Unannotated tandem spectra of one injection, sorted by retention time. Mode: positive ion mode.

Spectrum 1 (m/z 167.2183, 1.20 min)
big peaks [> 50 %]: 149.0459 125.0320
mid-size peaks [10–50 %]: 155.9583 147.0489 139.1133 123.0219 121.1138

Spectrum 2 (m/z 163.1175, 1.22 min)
big peaks [> 50 %]: 133.0474

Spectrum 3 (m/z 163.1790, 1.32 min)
big peaks [> 50 %]: 142.9906 118.9906
mid-size peaks [10–50 %]: 144.8967 133.0596
small peaks [≤ 10 %]: 117.0422

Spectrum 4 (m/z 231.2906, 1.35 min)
big peaks [> 50 %]: 181.0490
mid-size peaks [10–50 %]: 215.8786 215.0856 213.0853 212.1791 211.9983 211.0464 202.1500 201.0611 198.9131 196.9958 187.9275 187.1095 183.0868
small peaks [≤ 10 %]: 229.0533 202.9422 196.0533 192.0844 182.0837 169.0844 151.0193 149.1116

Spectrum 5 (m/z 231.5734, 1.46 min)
big peaks [> 50 %]: 220.8667 218.8974 216.9279 216.0328 214.8973 202.1463 201.0531 198.0069 185.0235 174.0533 166.0842 162.0841 114.0841
mid-size peaks [10–50 %]: 212.8715 212.1183 211.9592 202.8994 193.8654 185.9594

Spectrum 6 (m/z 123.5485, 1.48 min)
big peaks [> 50 %]: 102.1142
mid-size peaks [10–50 %]: 104.0693

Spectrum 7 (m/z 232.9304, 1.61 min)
big peaks [> 50 %]: 212.9869 189.0739 184.9630
mid-size peaks [10–50 %]: 231.0527 229.1780 218.9468 217.0226 214.2088 203.1948 199.0871 192.9590 190.0628 185.2168 180.9283 177.1155 174.1470 171.0220 168.9590 158.9875 149.1782 111.0579

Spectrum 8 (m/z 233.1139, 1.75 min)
big peaks [> 50 %]: 215.1429 188.9691
mid-size peaks [10–50 %]: 217.0840 214.9621 213.0963 212.8824 204.9792 203.9594 203.0024 195.0222 187.0251 186.8735 185.9285 180.9830 176.0249 175.0786 168.8967 164.8965 164.1157 149.0843 119.0846 107.0531

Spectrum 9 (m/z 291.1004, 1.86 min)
big peaks [> 50 %]: 273.0695
mid-size peaks [10–50 %]: 272.0090 231.0420 227.0824 213.0668 194.9487 192.9813 166.9830 123.0565
small peaks [≤ 10 %]: 274.0643 271.1718 267.7199 255.0584 246.9386 226.1205 220.9838 205.9675 205.0292 189.0034 181.0258 169.0119 150.9931

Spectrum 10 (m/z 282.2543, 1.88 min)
big peaks [> 50 %]: 247.1893 205.0547
mid-size peaks [10–50 %]: 265.1881 264.1417 263.1604 262.1013 249.0254 245.2417 231.0787 221.9364 221.0737 219.9988 206.0842 181.0047 180.0387 177.1459 163.1104 149.0967 135.0701 123.0763
small peaks [≤ 10 %]: 250.0547 185.0421

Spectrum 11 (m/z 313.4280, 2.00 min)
big peaks [> 50 %]: 269.9425
mid-size peaks [10–50 %]: 311.8281 295.9946 295.3198 294.9829 294.0694 277.8664 277.1699 270.1831 267.9019 257.1644 239.0469 109.1218
small peaks [≤ 10 %]: 298.3467 292.8357 280.9644 275.9591 266.0302 181.9047 172.1283 166.9906 158.9427

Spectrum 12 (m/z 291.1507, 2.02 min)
big peaks [> 50 %]: 273.0320
mid-size peaks [10–50 %]: 274.0607 255.0742 220.9424 213.0716 206.0077 194.9367 192.9868 168.9953 166.9607 123.0533
small peaks [≤ 10 %]: 287.0498 271.8797 270.9855 268.0902 249.0702 244.9913 231.0484 229.0468 227.0691 205.0350 203.0200

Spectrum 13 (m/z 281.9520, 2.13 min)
big peaks [> 50 %]: 265.1830 263.1181 247.1742 205.0325 180.0384
mid-size peaks [10–50 %]: 264.0619 262.0638 250.0470 249.0784 246.0082 245.1570 238.9614 221.0416 220.0609 206.0896 182.0952 165.0762 163.1114 153.0499 139.1667 135.0597 109.1311

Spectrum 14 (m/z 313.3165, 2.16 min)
big peaks [> 50 %]: 257.1671
mid-size peaks [10–50 %]: 310.3048 298.6914 296.0303 295.1487 294.3688 294.1622 293.9704 293.2196 280.1291 277.1231 275.0843 272.0121 269.9962 250.0015 245.9281 239.1173 224.0531 187.2241 181.1764 123.0559 109.1021

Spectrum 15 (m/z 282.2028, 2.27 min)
big peaks [> 50 %]: 265.1941 263.1090 247.1747 205.0379 180.0366
mid-size peaks [10–50 %]: 266.1205 264.0835 262.0488 250.0542 249.0481 245.1619 235.9599 234.9992 230.9993 219.9999 206.0457 177.0774 165.1057 163.1230 149.1205 135.1003
small peaks [≤ 10 %]: 221.0817

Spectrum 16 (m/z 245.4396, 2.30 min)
big peaks [> 50 %]: 217.0392 120.0346
mid-size peaks [10–50 %]: 229.9505 227.9613 226.8991 211.9295 200.8830 199.1382 166.0925 161.0344 120.9487
small peaks [≤ 10 %]: 243.8968 202.9936 200.1232 186.0824 167.8658 146.9278 143.9787 135.8651 132.1157 131.0567 105.0844

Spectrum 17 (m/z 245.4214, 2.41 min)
big peaks [> 50 %]: 229.9808 217.0550 211.9669 120.0657
mid-size peaks [10–50 %]: 228.9425 227.9198 226.8106 216.1782 210.0843 200.0282 161.0126 153.1779 143.9267 135.9279 133.1565 109.1467
small peaks [≤ 10 %]: 223.9281 207.9629 146.9898 131.0726 129.8339 120.9685

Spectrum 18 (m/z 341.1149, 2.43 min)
big peaks [> 50 %]: 324.0920 322.1969 281.0693
mid-size peaks [10–50 %]: 322.9532 320.9940 319.1133 312.0751 311.8307 306.9773 306.1468 304.2977 285.1371 283.2588 282.0602 279.0078 277.0843 263.0797 205.1474 189.1912 163.1727 123.1135 109.0624

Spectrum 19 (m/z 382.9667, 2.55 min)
big peaks [> 50 %]: 364.9947
mid-size peaks [10–50 %]: 365.9730 346.9889
small peaks [≤ 10 %]: 347.9636

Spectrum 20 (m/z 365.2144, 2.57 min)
big peaks [> 50 %]: 346.9934
mid-size peaks [10–50 %]: 347.9907 336.9943 319.0123
small peaks [≤ 10 %]: 328.9339 319.9860 303.0294 301.0088 292.0757 290.9628 273.0227

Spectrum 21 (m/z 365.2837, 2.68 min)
big peaks [> 50 %]: 346.9878
mid-size peaks [10–50 %]: 347.9965 319.0098
small peaks [≤ 10 %]: 337.0204 328.9949 319.9651 304.0438 302.9748 300.9639 291.0068

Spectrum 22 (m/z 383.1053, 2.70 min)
big peaks [> 50 %]: 365.0030
mid-size peaks [10–50 %]: 365.9865 346.9944
small peaks [≤ 10 %]: 347.9641

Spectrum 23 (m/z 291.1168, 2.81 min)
big peaks [> 50 %]: 273.0419
mid-size peaks [10–50 %]: 274.1089 227.0372 220.9795 205.0247 194.9864 193.0143 167.0049 123.0797
small peaks [≤ 10 %]: 272.1346 271.0753 255.1154 247.0051 245.0299 233.0390 231.0485 213.0448 194.0168 189.0145 170.9832 168.9667 150.9830

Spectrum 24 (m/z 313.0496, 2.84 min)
big peaks [> 50 %]: 296.1083 294.9952 293.9550 293.0551 285.1017 280.9867 277.1232 269.2649 257.2133 217.1488 208.0594 137.0136 123.1527 111.1098 109.1181
mid-size peaks [10–50 %]: 273.9592 252.0313 239.0466 227.0822 168.9777 161.9593 131.0184

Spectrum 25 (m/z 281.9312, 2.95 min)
big peaks [> 50 %]: 265.1366 247.1660 205.0629 180.0190
mid-size peaks [10–50 %]: 264.8687 264.1525 263.1713 262.0680 249.0574 245.2550 235.0724 234.0024 231.0122 220.1607 180.9407 151.0747 149.1244 111.1196
small peaks [≤ 10 %]: 221.0225 191.0863 167.0247 145.0910

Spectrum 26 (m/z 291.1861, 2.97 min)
big peaks [> 50 %]: 273.0597
mid-size peaks [10–50 %]: 274.0577 231.0465 221.0293 213.1143 194.9714 192.9765 166.9441 123.0753
small peaks [≤ 10 %]: 271.1611 255.0585 249.0503 247.0181 244.9879 229.1295 228.0797 220.8203 205.0120 189.0083 177.1059 169.0184 150.9474

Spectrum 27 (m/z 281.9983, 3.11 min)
big peaks [> 50 %]: 265.2164 263.0764 247.2140 205.0680 180.0347
mid-size peaks [10–50 %]: 264.0740 262.1099 252.0786 250.0490 249.0104 221.9918 219.9664 207.1056 206.0888 198.1710 183.0751 182.0386 165.0834 153.0517 145.1378 135.1146 107.1477

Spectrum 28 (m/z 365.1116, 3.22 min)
big peaks [> 50 %]: 346.9833
mid-size peaks [10–50 %]: 347.9986 319.0245
small peaks [≤ 10 %]: 336.9749 328.9915 319.9505 303.0182 300.9824 290.9890

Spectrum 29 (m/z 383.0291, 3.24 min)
big peaks [> 50 %]: 365.0191
mid-size peaks [10–50 %]: 366.0026 347.0079
small peaks [≤ 10 %]: 348.0291 337.9269 323.9861 283.9464

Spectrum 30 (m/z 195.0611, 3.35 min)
big peaks [> 50 %]: 177.0063 165.9938 148.9767
mid-size peaks [10–50 %]: 175.8968 175.0891 167.1779 166.1340 161.9903 134.9601

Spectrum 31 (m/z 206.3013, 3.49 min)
big peaks [> 50 %]: 146.1392 120.0556
mid-size peaks [10–50 %]: 178.2051 177.8736
small peaks [≤ 10 %]: 121.1239

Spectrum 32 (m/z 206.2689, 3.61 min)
big peaks [> 50 %]: 146.0951
mid-size peaks [10–50 %]: 188.0530 186.9751 120.1307 109.1359
small peaks [≤ 10 %]: 201.9904 197.9591 179.0217 178.0776 177.9206 119.1157

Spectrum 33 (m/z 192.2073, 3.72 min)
big peaks [> 50 %]: 174.0150 146.0298
mid-size peaks [10–50 %]: 179.0219 163.0276 162.0384 155.0533 135.8343 118.8344
small peaks [≤ 10 %]: 173.0087 166.9267 164.0052 159.9591 150.8341 143.9281 133.0837 131.9281 131.1521 119.1174

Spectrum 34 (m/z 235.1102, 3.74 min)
big peaks [> 50 %]: 216.9988
mid-size peaks [10–50 %]: 215.9694 214.9799 206.1216 203.0488 199.0048 192.9755 192.0602 191.0889 189.9708 189.0337 187.0037 175.0110 173.0912 172.0846 163.0247 161.1671 158.9980 148.0218 146.9557 137.0464 131.0581

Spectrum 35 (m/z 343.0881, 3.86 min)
big peaks [> 50 %]: 325.0297 268.9984 213.0137
mid-size peaks [10–50 %]: 326.0421 324.0340 240.9885
small peaks [≤ 10 %]: 327.1380 323.2355 323.0165 307.0782 306.0152 304.9492 295.0497 285.2969 280.9613 270.0555 222.9892 214.0432 199.0002

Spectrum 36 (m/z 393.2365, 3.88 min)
big peaks [> 50 %]: 300.0763
mid-size peaks [10–50 %]: 376.9821 376.0793 375.0207 374.0470 362.0719 361.1020 355.9720 301.1124 279.0377 269.1370 268.1346 267.1326 215.9927 148.9846
small peaks [≤ 10 %]: 359.9825 357.9362 343.0710 333.0648 253.0783 245.9646 203.9642

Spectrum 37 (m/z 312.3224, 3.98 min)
big peaks [> 50 %]: 188.0044 177.0123 145.0491
small peaks [≤ 10 %]: 189.0231 178.0234 175.9971 175.0045 146.0174 117.0723

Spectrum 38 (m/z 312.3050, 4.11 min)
big peaks [> 50 %]: 188.0194 177.0088 145.0340
mid-size peaks [10–50 %]: 295.0249 294.0550 293.0885 292.8600 281.0118 279.0464 267.0833 237.1159 177.9647 123.1126
small peaks [≤ 10 %]: 292.2216 280.1421 275.1721 265.0565 251.9657 225.0264 206.0599 205.1105 199.1089

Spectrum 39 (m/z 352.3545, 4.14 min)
big peaks [> 50 %]: 334.1147 333.1350
mid-size peaks [10–50 %]: 340.9600 335.8982 335.0494 332.0917 330.2169 329.8256 329.3908 327.8554 321.1153 320.0465 318.8385 317.0999 316.0589 315.1188 308.9389 307.0968 305.0164 290.8616 213.0142 192.9593

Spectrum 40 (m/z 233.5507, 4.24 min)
big peaks [> 50 %]: 216.2092 215.0333 190.9538
mid-size peaks [10–50 %]: 221.8970 214.1075 202.9352 200.0374 197.1157 192.9812 191.1189 190.1074 189.1848 188.9909 187.0688 172.9960 169.0220 149.0217 146.9170 145.0813 134.9281 131.0213 117.1154

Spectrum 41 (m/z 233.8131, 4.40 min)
big peaks [> 50 %]: 205.0018
mid-size peaks [10–50 %]: 217.0201 214.9877 206.0306 191.0193 189.9765 186.0541 177.1009 158.0513
small peaks [≤ 10 %]: 220.9592 218.0338 216.0528 214.1715 201.0529 192.9904 187.2032 175.9658 175.0835 172.9931 149.0843 144.9123 137.9961

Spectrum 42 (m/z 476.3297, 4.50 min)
big peaks [> 50 %]: 459.2025
mid-size peaks [10–50 %]: 460.2180 458.1181 457.2494
small peaks [≤ 10 %]: 456.9922 445.1208 443.0381 442.0916 441.1826 440.0954 439.1434 437.9881 426.0144 419.1349 416.9871 415.0412 412.0398 352.1082 316.1340 283.0748 253.0594 177.0657

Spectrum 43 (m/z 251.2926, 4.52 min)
big peaks [> 50 %]: 233.0133 190.9811
mid-size peaks [10–50 %]: 231.9518 231.1145 207.0116 205.0355 166.9903
small peaks [≤ 10 %]: 235.8374 234.1111 222.1693 220.9761 208.9919 205.9272 191.9792 189.1278 177.0730 117.1050 109.1165

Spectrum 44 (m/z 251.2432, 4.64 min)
big peaks [> 50 %]: 233.0496 232.0443 231.0325 207.0530
mid-size peaks [10–50 %]: 220.8233 218.9668 213.0464 206.0162 205.1274 204.9122 191.9904 191.0026 186.9155 174.9500 139.0234 117.0517
small peaks [≤ 10 %]: 245.8030 233.9613 221.0774 189.1068 179.0309 177.1786

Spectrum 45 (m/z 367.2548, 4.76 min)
big peaks [> 50 %]: 349.0231
mid-size peaks [10–50 %]: 349.9890 321.0269
small peaks [≤ 10 %]: 321.9796

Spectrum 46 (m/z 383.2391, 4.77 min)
big peaks [> 50 %]: 365.0008 346.9820 318.9913 318.0102
mid-size peaks [10–50 %]: 365.9593 348.0103 337.0334 322.9820 319.9871 291.0293
small peaks [≤ 10 %]: 366.9301 364.2509 364.0373 355.0703 352.8037 351.9758 340.9547 338.0983 331.0187 323.9518 295.0279 291.9796

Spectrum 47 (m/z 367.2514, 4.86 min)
big peaks [> 50 %]: 349.0217
mid-size peaks [10–50 %]: 350.0066 320.9949
small peaks [≤ 10 %]: 331.0686 322.0146

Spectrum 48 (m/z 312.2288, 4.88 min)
big peaks [> 50 %]: 177.0305
mid-size peaks [10–50 %]: 178.0233 145.0265
small peaks [≤ 10 %]: 295.0565 294.0585 292.1374

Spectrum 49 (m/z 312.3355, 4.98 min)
big peaks [> 50 %]: 177.0291 145.0714
mid-size peaks [10–50 %]: 295.0099 218.0240 192.0945 188.0215 162.0272 142.9916 117.0801
small peaks [≤ 10 %]: 297.0639 294.0258 293.0516 292.0567 280.9949 277.0803 267.0249 177.9906 176.0314 175.0245 146.0674 137.0345 121.0202

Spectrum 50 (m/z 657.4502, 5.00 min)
big peaks [> 50 %]: 639.1432
mid-size peaks [10–50 %]: 640.1191 621.1155
small peaks [≤ 10 %]: 641.1125 638.1909 622.0855 504.1135 487.1582 486.0534

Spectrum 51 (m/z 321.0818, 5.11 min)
big peaks [> 50 %]: 302.0654 301.0357
mid-size peaks [10–50 %]: 303.1038 290.9927 283.0833 267.0901 231.1054 230.9243
small peaks [≤ 10 %]: 290.0837 288.0834 286.9638 284.0910 279.0956 278.0648 265.1358 260.9781 259.0152 258.1471 255.0770 244.9283 230.2010 229.0020

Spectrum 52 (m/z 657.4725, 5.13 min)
big peaks [> 50 %]: 640.0972 639.1400
mid-size peaks [10–50 %]: 641.1487 638.1464 622.0843 621.2151 486.0673
small peaks [≤ 10 %]: 626.0781 624.0706 620.0735 597.9512 596.9543 595.0096 522.0327 503.9815 499.1158 495.1531 487.1424 461.0502 336.0042 313.1078 312.0915

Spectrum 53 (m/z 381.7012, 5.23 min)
big peaks [> 50 %]: 349.0187
mid-size peaks [10–50 %]: 349.9998 321.0638
small peaks [≤ 10 %]: 363.0154 351.0278 322.0782

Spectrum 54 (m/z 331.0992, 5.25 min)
big peaks [> 50 %]: 303.0136
mid-size peaks [10–50 %]: 313.1321 311.9856 304.0195 297.0226
small peaks [≤ 10 %]: 314.0920 311.2195 311.0296 301.0029 299.1166 298.0189 286.0012 285.0395 283.1219 275.0763 271.1241 269.1148 177.1251

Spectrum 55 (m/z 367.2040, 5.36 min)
big peaks [> 50 %]: 349.0060
mid-size peaks [10–50 %]: 349.9730 330.9763
small peaks [≤ 10 %]: 348.0680 335.0219 332.0770 331.1696 322.0435 321.0397 302.9973

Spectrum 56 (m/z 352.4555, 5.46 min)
big peaks [> 50 %]: 333.0152
mid-size peaks [10–50 %]: 335.1246 333.9994
small peaks [≤ 10 %]: 289.0525 266.1363

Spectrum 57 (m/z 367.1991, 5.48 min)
big peaks [> 50 %]: 349.0047 347.0025 319.0484
mid-size peaks [10–50 %]: 347.9800 338.0111 337.0309 321.0167 320.0259 318.0250
small peaks [≤ 10 %]: 350.0250 335.1581 333.0461 330.9806 306.0119 305.0089 291.0105

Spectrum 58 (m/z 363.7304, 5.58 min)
big peaks [> 50 %]: 330.9940
mid-size peaks [10–50 %]: 347.0027 332.0045 318.9917 303.0092
small peaks [≤ 10 %]: 334.9957 332.9985 318.0064 303.9451

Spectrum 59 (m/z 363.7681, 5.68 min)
big peaks [> 50 %]: 331.0016
mid-size peaks [10–50 %]: 347.0095 332.0163 319.0125 303.0129
small peaks [≤ 10 %]: 344.9936 344.1061 333.0304

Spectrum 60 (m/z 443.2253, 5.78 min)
big peaks [> 50 %]: 425.1991
mid-size peaks [10–50 %]: 426.2540 205.0458
small peaks [≤ 10 %]: 427.2190 423.1920 411.1113 285.1321

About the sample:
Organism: Fungi
Acquired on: amaZon X
Preparation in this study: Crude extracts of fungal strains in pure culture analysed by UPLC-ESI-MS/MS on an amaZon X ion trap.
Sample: method: UPLC-ESI-MS/MS, amaZon X; material: crude extract of pure fungal culture; setting: root endosphere isolate
Dataset: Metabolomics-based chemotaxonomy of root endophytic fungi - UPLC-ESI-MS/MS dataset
